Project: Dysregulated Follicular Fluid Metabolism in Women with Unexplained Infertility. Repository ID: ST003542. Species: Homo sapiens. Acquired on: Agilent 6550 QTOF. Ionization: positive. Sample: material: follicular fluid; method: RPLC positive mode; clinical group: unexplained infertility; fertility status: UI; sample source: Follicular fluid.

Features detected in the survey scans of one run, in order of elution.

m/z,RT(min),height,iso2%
683.227,4.19,2.4e3,-
201.072,4.19,2.4e3,-
120.044,4.19,2.4e3,-
414.129,4.19,2.3e3,-
731.183,4.19,2.2e3,-
147.019,4.19,2.2e3,-
545.217,4.19,2.1e3,-
713.215,4.19,2.1e3,-
110.034,4.19,2.1e3,-
746.148,4.19,2.0e3,-
104.049,4.19,2.0e3,-
852.786,4.19,2.0e3,-
237.026,4.19,2.0e3,-
327.028,4.19,2.0e3,-
679.723,4.19,2.0e3,-
434.128,4.19,2.0e3,-
134.058,4.19,1.8e3,-
849.782,4.19,1.8e3,-
397.120,4.19,1.8e3,-
213.027,4.19,1.8e3,-
102.923,4.19,1.7e3,-
106.064,4.19,1.7e3,-
378.120,4.19,1.7e3,-
164.068,4.19,1.5e3,-
380.115,4.19,1.4e3,-
396.084,4.19,1.3e3,-
436.126,4.19,1.3e3,-
731.265,4.25,2.7e3,-
801.228,4.25,2.5e3,-
310.047,4.25,2.4e3,-
207.053,4.25,2.2e3,-
753.165,4.25,1.7e3,-
715.213,4.25,1.5e3,-
408.036,4.25,1.2e3,-
192.099,4.25,1.2e3,-
755.223,4.30,3.4e3,-
773.232,4.30,2.8e3,-
791.198,4.30,2.2e3,-
414.046,4.30,2.0e3,-
478.020,4.30,1.7e3,-
422.061,4.30,1.4e3,-
136.038,4.30,1.1e3,-
302.191,4.37,8.0e3,-
420.063,4.37,3.4e3,-
385.929,4.37,1.7e3,-
445.002,4.44,6.1e3,-
360.196,4.44,6.0e3,-
402.206,4.44,5.7e3,-
187.141,4.44,2.6e3,-
313.158,4.44,2.5e3,-
104.105,4.44,2.4e3,-
127.074,4.44,2.4e3,-
132.079,4.44,1.7e3,-
114.063,4.44,1.6e3,-
163.035,4.44,1.4e3,-
113.105,4.44,1.3e3,-
130.048,4.44,1.3e3,-
199.997,4.44,1.2e3,-
218.020,4.44,1.0e3,-
131.927,4.44,9.3e2,-
189.029,4.44,8.0e2,-
142.120,4.44,7.9e2,-
217.012,4.44,7.1e2,-
116.105,4.50,8.3e3,-
172.130,4.50,7.5e3,-
160.130,4.50,7.2e3,-
247.104,4.50,7.1e3,17
199.128,4.50,6.2e3,-
249.152,4.50,4.7e3,-
201.100,4.50,4.4e3,-
131.115,4.50,4.2e3,-
159.088,4.50,4.2e3,-
160.093,4.50,3.7e3,-
130.063,4.50,3.7e3,-
225.145,4.50,3.4e3,-
229.099,4.50,3.4e3,-
169.083,4.50,3.3e3,-
235.092,4.50,3.2e3,-
215.123,4.50,3.1e3,-
125.058,4.50,2.9e3,-
141.088,4.50,2.5e3,-
109.073,4.50,2.4e3,-
210.110,4.50,2.2e3,-
290.192,4.50,2.1e3,-
128.105,4.50,1.9e3,-
170.057,4.50,1.9e3,-
115.073,4.50,1.9e3,-
163.049,4.50,1.9e3,-
205.094,4.50,1.8e3,-
132.099,4.50,1.7e3,-
143.069,4.50,1.6e3,-
264.131,4.50,1.6e3,-
158.151,4.50,1.6e3,-
251.088,4.50,1.6e3,-
204.119,4.50,1.6e3,-
154.988,4.50,1.5e3,-
108.066,4.50,1.5e3,-
183.099,4.50,1.4e3,-
207.134,4.50,1.4e3,-
222.109,4.50,1.3e3,-
